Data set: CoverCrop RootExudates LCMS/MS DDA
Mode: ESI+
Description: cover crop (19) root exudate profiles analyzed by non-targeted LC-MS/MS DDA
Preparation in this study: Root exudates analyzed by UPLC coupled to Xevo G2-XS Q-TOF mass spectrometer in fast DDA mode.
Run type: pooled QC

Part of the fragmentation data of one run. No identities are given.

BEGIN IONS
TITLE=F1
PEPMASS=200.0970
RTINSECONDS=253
55.055 70
68.051 30
72.045 351
72.938 45
77.041 36
79.056 34
82.035 40
83.084 125
83.092 91
97.967 40
98.094 57
100.040 999
101.021 34
101.028 68
101.982 34
103.056 39
105.037 49
115.060 49
127.052 91
128.062 186
129.998 35
132.048 48
143.080 45
154.060 41
154.071 56
155.058 45
156.081 44
157.073 65
157.093 31
158.071 44
167.080 44
171.080 48
182.123 31
185.113 57
186.106 76
198.096 31
END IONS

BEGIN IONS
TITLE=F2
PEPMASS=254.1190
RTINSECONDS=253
70.069 32
83.089 52
94.042 40
105.073 36
107.049 38
108.046 66
109.064 999
110.067 143
110.075 112
111.043 38
122.072 480
123.077 37
127.062 65
131.064 38
134.070 54
135.088 55
136.083 123
136.090 107
136.100 35
138.083 38
148.089 106
149.133 38
150.099 50
162.095 42
182.095 39
191.066 40
191.147 38
193.130 47
208.133 41
208.174 63
213.100 64
217.172 34
227.132 49
236.144 94
236.154 59
237.163 42
END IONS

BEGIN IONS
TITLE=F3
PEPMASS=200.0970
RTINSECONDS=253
72.046 314
78.035 79
79.018 99
82.026 113
83.085 118
83.090 90
100.040 999
100.045 334
101.037 85
105.069 79
116.926 110
117.059 127
117.934 190
118.079 175
127.055 139
128.047 139
141.072 170
142.115 130
143.086 79
148.026 85
148.065 79
150.049 116
153.071 83
153.076 177
154.059 159
154.067 104
155.053 119
157.073 181
159.021 88
160.056 88
172.088 133
173.110 105
180.039 102
183.122 124
184.108 79
185.122 156
END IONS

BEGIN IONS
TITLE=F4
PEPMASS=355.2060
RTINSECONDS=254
77.043 62
81.074 79
89.062 150
96.083 60
99.082 147
100.111 80
111.047 55
112.110 66
114.092 999
114.102 198
115.098 82
116.108 50
116.115 67
133.088 89
134.102 54
139.038 48
139.074 59
141.122 125
142.056 62
143.105 70
144.116 56
149.095 62
149.146 120
155.126 68
209.171 69
210.158 75
213.107 71
236.121 56
256.138 51
257.136 68
266.218 50
274.170 81
295.207 56
309.183 53
337.162 52
337.219 56
END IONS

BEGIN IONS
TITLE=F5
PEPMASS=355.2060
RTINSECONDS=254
73.034 160
89.061 630
91.055 152
96.079 185
99.082 518
112.118 455
114.089 957
114.095 999
114.103 144
115.089 220
119.051 217
119.094 191
128.078 186
130.071 204
130.086 272
133.085 348
148.118 295
162.103 191
163.110 207
175.127 277
197.079 195
199.179 167
202.130 144
209.170 201
213.089 154
223.083 157
227.179 142
228.114 133
230.032 157
239.126 204
241.155 139
254.239 167
256.152 282
266.163 141
277.145 178
355.203 145
END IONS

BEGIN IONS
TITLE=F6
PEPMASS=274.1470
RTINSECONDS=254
70.069 276
111.084 433
119.090 190
122.050 233
123.062 347
128.064 298
130.071 184
134.098 205
135.080 347
145.097 574
157.067 206
157.096 195
158.102 223
160.112 190
164.117 179
172.113 999
173.109 611
173.118 417
173.123 198
174.105 547
174.130 179
185.092 242
192.108 206
193.096 206
197.053 244
198.070 211
200.105 460
208.103 184
214.115 222
227.080 200
232.191 395
244.140 238
246.136 217
256.166 460
257.007 303
258.140 195
END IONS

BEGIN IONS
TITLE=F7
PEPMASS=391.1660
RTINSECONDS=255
331.180 39
333.188 999
334.192 95
END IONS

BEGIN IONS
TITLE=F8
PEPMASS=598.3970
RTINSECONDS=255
114.092 325
210.149 60
226.194 53
227.175 561
228.161 343
228.174 100
229.155 74
242.151 54
244.199 132
245.122 51
260.099 50
340.261 383
341.244 525
342.250 50
346.190 52
354.241 269
355.217 92
357.287 267
358.271 58
435.330 84
450.294 64
451.301 61
453.340 372
454.325 125
454.342 119
454.369 72
455.326 53
467.316 64
467.338 187
468.300 111
468.320 137
562.397 56
580.409 999
581.400 440
581.432 186
582.393 66
END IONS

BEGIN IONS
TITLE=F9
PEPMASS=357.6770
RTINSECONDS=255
72.082 304
83.093 77
84.080 99
88.052 68
91.059 82
107.090 58
118.067 288
119.043 65
119.073 78
123.042 75
128.068 99
129.103 199
130.056 61
130.067 124
130.090 68
131.092 70
136.076 83
139.079 80
146.055 192
146.062 851
147.064 124
147.108 58
147.125 73
166.123 519
172.120 71
173.088 55
184.133 999
196.167 76
200.104 56
207.067 76
245.126 60
256.099 62
257.174 74
258.172 142
276.120 73
276.187 103
END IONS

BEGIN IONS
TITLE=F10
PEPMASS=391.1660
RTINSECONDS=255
333.189 999
334.188 77
END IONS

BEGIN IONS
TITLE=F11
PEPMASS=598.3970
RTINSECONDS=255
100.053 89
114.089 229
114.098 171
162.083 130
224.134 89
227.175 457
228.155 253
228.166 298
241.162 153
241.201 90
242.147 104
244.202 128
337.215 121
340.258 239
341.243 399
341.272 73
342.246 100
342.263 151
354.238 207
355.230 140
356.226 76
357.279 88
357.293 125
358.272 139
437.230 76
453.347 542
454.340 349
467.332 415
468.302 216
471.347 74
504.275 98
562.403 152
580.413 999
581.382 151
581.403 682
582.396 74
END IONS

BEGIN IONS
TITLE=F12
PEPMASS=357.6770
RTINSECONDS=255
72.079 80
81.077 62
84.085 78
95.052 88
115.090 37
116.108 49
118.066 84
120.085 105
121.105 69
125.095 59
125.106 74
129.104 45
130.062 46
131.085 39
132.091 42
134.077 61
135.054 41
135.069 114
136.074 69
137.033 45
138.128 68
145.094 37
146.060 357
147.061 46
148.119 43
149.028 44
166.123 654
167.113 41
173.092 76
184.132 999
185.144 39
196.168 69
245.119 67
245.190 69
258.173 293
276.184 66
END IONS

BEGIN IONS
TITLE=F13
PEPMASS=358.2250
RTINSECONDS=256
72.083 29
84.044 35
93.068 54
107.089 36
114.095 33
118.065 54
120.080 26
125.092 43
136.077 44
138.127 41
142.126 36
145.099 37
146.066 52
148.114 75
149.033 31
155.115 25
166.060 24
166.123 602
167.123 37
174.094 24
184.133 999
185.129 41
185.139 26
207.069 32
209.057 32
227.085 33
240.168 26
258.097 24
258.164 52
258.177 106
258.190 31
276.095 24
276.179 93
292.173 35
299.181 23
358.221 40
END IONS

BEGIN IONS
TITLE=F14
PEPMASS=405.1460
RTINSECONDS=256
70.066 48
97.088 49
100.112 59
105.068 54
114.090 91
120.083 52
121.035 49
135.078 52
137.024 49
149.030 90
155.126 49
159.081 48
213.165 49
214.098 53
229.045 60
229.153 50
235.135 71
237.121 107
241.059 54
258.157 52
276.720 52
276.734 112
280.991 48
285.109 67
288.060 79
299.113 55
303.137 64
307.074 110
309.102 83
325.656 122
347.167 999
347.182 276
348.144 71
348.168 91
348.181 78
365.118 48
END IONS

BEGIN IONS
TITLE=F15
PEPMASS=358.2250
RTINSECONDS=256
70.068 26
84.080 25
112.116 27
119.084 45
121.104 51
122.101 30
123.116 20
131.085 20
138.128 25
146.063 94
148.113 26
149.025 89
166.121 347
166.128 187
167.108 42
167.127 64
184.134 999
185.135 70
207.072 20
240.158 35
258.169 199
259.174 25
276.176 69
276.190 60
340.250 38
358.220 26
END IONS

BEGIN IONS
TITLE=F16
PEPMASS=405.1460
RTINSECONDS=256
100.116 43
107.057 55
116.073 82
140.117 44
144.054 109
149.020 94
174.137 64
174.146 58
180.111 51
196.139 53
220.185 64
223.854 45
224.096 64
227.175 43
257.100 43
258.149 48
260.155 49
274.000 43
275.038 46
291.151 44
293.160 63
295.220 65
300.117 52
300.162 58
306.184 52
317.152 50
318.108 48
344.190 62
347.167 999
347.189 45
348.175 124
348.184 74
365.201 68
387.194 57
387.228 46
388.185 52
END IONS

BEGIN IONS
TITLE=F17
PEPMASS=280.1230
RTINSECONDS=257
77.039 39
79.056 47
91.054 26
93.070 21
105.066 43
105.071 25
120.081 999
121.082 57
121.089 45
131.085 22
133.101 286
133.110 79
134.105 38
145.090 57
146.094 22
159.102 110
159.108 56
172.115 21
174.128 259
174.138 47
175.130 31
176.144 22
201.044 29
220.134 473
234.196 22
238.146 152
239.148 28
END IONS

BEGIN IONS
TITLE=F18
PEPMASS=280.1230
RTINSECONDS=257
77.035 25
91.055 46
105.069 76
120.081 999
121.083 52
133.100 215
133.110 55
146.098 40
158.101 46
159.105 130
174.128 320
175.131 34
176.145 29
201.047 36
202.048 56
202.125 23
220.134 458
221.141 25
234.179 34
238.141 62
262.179 28
END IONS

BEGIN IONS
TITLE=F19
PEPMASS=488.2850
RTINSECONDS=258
96.086 503
108.050 333
114.092 999
121.102 306
149.145 415
157.079 333
166.125 367
174.151 739
174.159 294
191.125 340
196.038 279
201.135 319
226.102 265
228.158 353
229.169 292
241.137 265
263.116 299
268.135 381
283.162 340
292.093 415
292.206 279
304.203 469
314.078 265
327.110 326
341.258 333
343.252 340
345.010 775
352.997 347
371.162 387
378.182 326
388.180 387
407.131 272
407.213 354
439.333 340
453.213 306
470.275 435
END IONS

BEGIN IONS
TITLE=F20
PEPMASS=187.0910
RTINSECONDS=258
77.032 27
77.041 52
92.049 24
94.067 26
115.052 46
118.060 52
119.087 28
119.095 28
129.068 46
131.082 35
132.045 29
134.109 36
143.060 27
143.073 31
143.083 47
144.072 170
144.084 65
145.074 60
145.100 31
145.841 31
146.085 37
146.098 28
147.091 47
158.078 32
159.093 999
160.096 51
160.109 40
170.086 44
170.096 30
171.080 39
171.092 59
171.105 31
172.086 29
172.098 179
172.106 208
185.110 175
END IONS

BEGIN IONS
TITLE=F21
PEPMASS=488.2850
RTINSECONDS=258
103.861 284
108.078 187
114.092 505
114.100 278
121.069 261
156.144 199
157.087 500
174.148 244
181.092 318
192.162 216
208.161 272
222.049 392
228.162 474
230.164 352
241.135 210
247.090 204
259.162 227
264.085 210
278.178 426
293.046 204
310.177 261
316.124 227
322.194 233
323.185 255
341.254 221
342.242 227
342.259 431
343.247 999
352.130 414
357.232 482
368.196 221
388.207 238
410.234 472
429.039 221
429.232 221
465.210 306
END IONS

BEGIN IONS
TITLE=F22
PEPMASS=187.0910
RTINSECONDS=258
93.066 97
109.031 69
115.050 100
117.057 247
117.070 107
118.068 119
121.064 90
127.059 71
128.062 111
129.064 88
129.073 203
130.069 126
131.094 100
144.046 90
144.063 223
144.073 293
144.082 195
144.095 92
144.102 85
145.068 150
145.090 216
146.089 152
153.065 76
156.092 159
157.070 100
158.090 82
158.101 373
159.091 999
159.102 267
160.094 227
170.093 185
171.082 71
171.095 347
172.087 188
172.102 224
185.106 322
END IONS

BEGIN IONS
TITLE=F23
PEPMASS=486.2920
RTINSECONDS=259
114.092 338
196.172 41
209.166 25
210.149 60
223.145 26
224.130 21
227.176 48
228.159 542
229.168 39
242.139 32
245.182 40
245.196 29
323.235 40
341.244 999
342.248 117
355.224 50
358.269 33
468.304 60
END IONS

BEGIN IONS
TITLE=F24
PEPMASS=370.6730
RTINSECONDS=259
79.060 492
81.071 619
87.081 295
91.055 396
91.060 334
105.070 647
114.100 265
118.071 250
119.056 325
133.100 711
135.060 297
135.071 505
136.075 685
146.060 999
146.071 492
158.095 738
159.085 306
159.104 381
162.060 250
165.058 783
175.121 805
175.129 750
191.048 360
194.153 804
194.167 474
201.088 365
201.099 815
202.146 367
251.132 352
278.158 355
288.155 299
305.155 422
306.174 318
309.214 375
320.176 306
334.216 269
END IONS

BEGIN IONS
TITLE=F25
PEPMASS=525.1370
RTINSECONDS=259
96.047 96
116.073 55
120.081 80
124.046 47
147.065 52
174.148 78
177.132 51
180.110 57
211.158 57
217.080 44
227.049 57
227.063 189
239.180 44
241.160 58
252.179 80
277.075 108
301.096 809
302.091 51
305.160 45
312.130 46
316.159 50
331.088 46
359.092 48
395.304 65
397.301 52
439.153 50
447.255 65
465.223 57
481.173 999
481.199 73
482.159 63
482.172 154
485.221 47
508.096 67
508.140 90
509.420 67
END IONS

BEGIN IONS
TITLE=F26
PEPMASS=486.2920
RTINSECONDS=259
114.093 423
196.174 38
209.167 32
210.139 27
210.149 89
224.127 47
227.175 40
227.185 50
228.160 781
229.162 69
242.139 73
245.178 54
245.192 101
323.232 73
324.241 22
337.206 22
337.220 31
340.251 29
340.265 42
341.243 999
342.246 130
342.264 23
355.220 52
355.232 24
358.270 47
450.287 23
468.311 122
469.318 38
END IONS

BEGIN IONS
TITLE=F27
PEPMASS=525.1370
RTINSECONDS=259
84.048 132
98.066 113
146.124 166
172.124 135
197.055 123
203.081 113
217.131 135
224.147 185
227.056 154
234.057 129
283.081 129
293.030 116
301.073 116
301.101 958
317.187 198
318.250 229
327.102 123
334.207 116
338.117 126
351.034 141
359.088 135
370.714 154
375.133 292
388.167 113
392.317 119
393.250 123
398.216 283
408.237 138
412.246 114
412.311 132
413.363 188
419.694 113
443.163 236
480.245 138
481.169 999
490.298 114
END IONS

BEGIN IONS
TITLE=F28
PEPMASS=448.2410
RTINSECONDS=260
77.038 130
135.087 148
136.076 166
138.134 223
149.037 325
152.064 130
161.104 159
190.093 133
195.105 159
200.141 151
236.053 155
251.181 299
253.157 144
255.118 144
265.108 148
269.257 325
278.219 137
285.132 137
287.058 151
292.168 263
293.154 173
297.082 126
299.151 162
305.026 133
305.114 134
308.200 242
321.108 368
328.117 249
330.139 137
343.212 133
349.248 133
354.221 242
360.820 141
387.220 126
391.193 999
404.217 141
END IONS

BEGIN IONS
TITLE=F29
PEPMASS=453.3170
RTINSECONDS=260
84.083 45
100.113 185
116.107 40
128.075 33
165.093 31
177.103 42
182.156 80
196.168 51
207.061 34
209.165 459
210.149 511
225.123 36
226.192 266
227.183 43
227.201 71
245.114 35
277.105 31
289.993 38
312.211 37
320.075 37
326.278 109
336.208 36
336.229 336
337.019 32
337.037 31
343.295 32
372.070 37
372.165 32
385.131 36
387.736 40
408.211 45
435.330 999
435.346 260
436.317 182
436.337 228
436.370 46
END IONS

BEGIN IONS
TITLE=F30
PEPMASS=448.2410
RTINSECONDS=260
98.102 166
114.095 221
116.106 254
145.104 187
170.127 179
179.114 171
187.179 164
189.172 216
190.121 183
196.100 233
197.098 237
213.206 183
218.082 216
242.125 208
244.110 270
255.113 162
256.087 183
269.266 456
286.083 187
287.053 237
296.071 195
305.142 195
306.184 166
314.186 262
322.402 195
360.246 225
369.671 200
373.172 171
376.198 179
387.223 200
389.151 416
391.194 845
405.197 324
413.039 162
431.307 216
448.246 999
END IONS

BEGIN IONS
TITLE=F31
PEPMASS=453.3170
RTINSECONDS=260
100.112 142
100.122 47
114.092 114
137.071 51
182.154 87
187.123 56
188.058 41
209.156 158
209.174 370
210.146 322
210.163 159
210.173 54
226.094 46
226.196 117
228.097 42
228.111 41
228.148 49
309.259 60
313.115 117
313.191 41
326.273 94
326.289 59
327.300 62
336.070 44
336.229 236
337.018 67
337.237 90
343.304 58
381.180 56
391.125 41
414.304 55
417.340 129
435.334 999
436.323 89
436.337 160
436.356 58
END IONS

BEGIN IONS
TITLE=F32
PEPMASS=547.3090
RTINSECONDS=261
86.100 24
87.045 37
89.060 870
90.065 42
117.100 22
131.069 72
131.078 49
133.086 999
134.087 40
134.094 44
175.096 21
177.112 185
179.137 24
192.098 23
199.099 24
215.132 34
221.147 33
353.693 27
383.190 32
385.969 29
432.146 22
434.245 22
435.208 21
461.140 21
530.269 22
547.305 30
END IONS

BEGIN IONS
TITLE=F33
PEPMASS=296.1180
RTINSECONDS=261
98.094 291
107.086 384
112.114 172
114.088 353
118.068 304
119.089 176
121.100 168
122.109 185
123.086 207
145.065 168
148.119 172
150.128 256
153.141 397
156.090 340
165.072 203
175.082 176
176.115 269
179.110 296
189.028 212
192.098 520
193.006 419
193.102 181
195.086 185
195.099 349
196.085 243
197.047 999
197.062 199
197.150 256
200.112 212
204.985 265
214.085 468
221.086 176
236.998 454
252.191 313
278.231 349
279.157 384
END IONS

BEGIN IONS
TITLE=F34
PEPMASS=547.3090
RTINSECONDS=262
87.045 25
87.050 38
89.060 999
90.062 42
99.045 32
117.093 65
131.070 28
133.087 943
134.095 39
177.113 185
192.139 22
195.083 25
195.089 27
221.138 42
261.084 31
268.705 31
325.173 25
327.024 23
327.211 21
385.985 39
460.815 28
476.272 26
504.338 29
530.279 25
547.307 116
END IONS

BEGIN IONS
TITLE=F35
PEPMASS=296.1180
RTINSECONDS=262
97.072 321
112.113 180
121.027 308
123.116 185
124.084 198
132.091 185
136.079 194
138.092 198
139.116 154
149.027 406
151.138 136
157.066 141
166.055 167
177.106 158
185.070 167
190.090 202
191.099 141
193.014 422
194.084 167
196.074 180
196.088 207
197.032 326
197.040 999
197.050 826
209.003 304
214.087 295
214.912 229
215.120 321
216.059 207
233.115 145
237.000 577
237.013 223
237.184 392
243.176 207
266.102 163
296.122 163
END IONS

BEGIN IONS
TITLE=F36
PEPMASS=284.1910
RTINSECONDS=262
79.057 75
81.073 59
84.045 20
91.056 24
93.067 82
93.074 66
105.069 40
107.087 30
109.071 29
121.098 57
121.106 54
131.093 48
138.128 191
138.141 32
140.113 22
148.106 38
148.114 119
149.096 29
151.118 24
166.123 999
167.105 21
167.114 25
167.130 55
184.134 979
185.137 52
202.143 66
204.984 71
266.214 22
END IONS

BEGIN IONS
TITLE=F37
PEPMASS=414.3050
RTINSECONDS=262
100.111 656
100.118 402
101.120 53
102.057 45
114.090 769
115.071 43
115.096 36
117.140 94
132.100 51
138.132 67
144.116 37
166.124 251
177.062 38
195.191 52
196.168 110
213.200 140
218.031 35
264.061 35
265.229 686
266.215 107
266.230 81
273.068 106
279.214 89
282.244 68
282.256 239
283.239 260
283.264 69
289.152 54
296.052 43
301.262 49
357.022 49
378.311 729
379.309 70
379.330 59
396.323 999
397.326 269
END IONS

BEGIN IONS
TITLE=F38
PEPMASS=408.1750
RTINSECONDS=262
70.064 94
70.070 90
91.060 68
114.051 194
114.061 204
116.071 117
119.046 64
120.080 254
121.068 67
123.046 185
132.110 73
135.075 74
136.076 999
146.059 149
147.045 151
156.090 59
165.047 108
165.058 425
175.113 60
182.082 110
183.152 352
204.103 93
204.179 71
205.125 76
233.131 165
234.120 58
244.118 66
244.132 58
261.123 271
263.089 71
328.150 105
330.223 68
337.226 64
356.202 122
390.224 65
391.189 60
END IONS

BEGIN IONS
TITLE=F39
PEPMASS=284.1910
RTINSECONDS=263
71.051 21
79.054 53
81.071 78
83.085 23
83.092 20
84.045 25
93.071 101
107.085 24
107.091 35
109.103 37
120.083 24
121.100 56
122.096 25
123.118 27
125.094 21
131.085 71
131.093 22
138.124 92
138.135 55
148.112 62
149.095 22
149.101 49
160.989 26
166.123 999
167.108 39
167.132 55
184.134 946
185.137 89
204.979 52
204.987 47
END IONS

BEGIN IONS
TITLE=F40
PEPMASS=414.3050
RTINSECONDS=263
96.083 48
100.113 999
114.091 665
117.139 217
133.099 56
135.123 38
138.126 37
138.133 84
149.024 50
165.094 38
166.118 82
166.125 67
196.168 79
213.191 81
213.199 267
213.216 49
228.176 45
253.056 50
259.088 38
264.073 49
265.221 331
265.233 384
266.234 216
273.070 93
279.205 46
282.256 258
283.243 165
284.244 43
357.017 52
360.306 47
378.314 661
379.313 79
379.330 38
396.325 925
397.326 130
398.229 64
END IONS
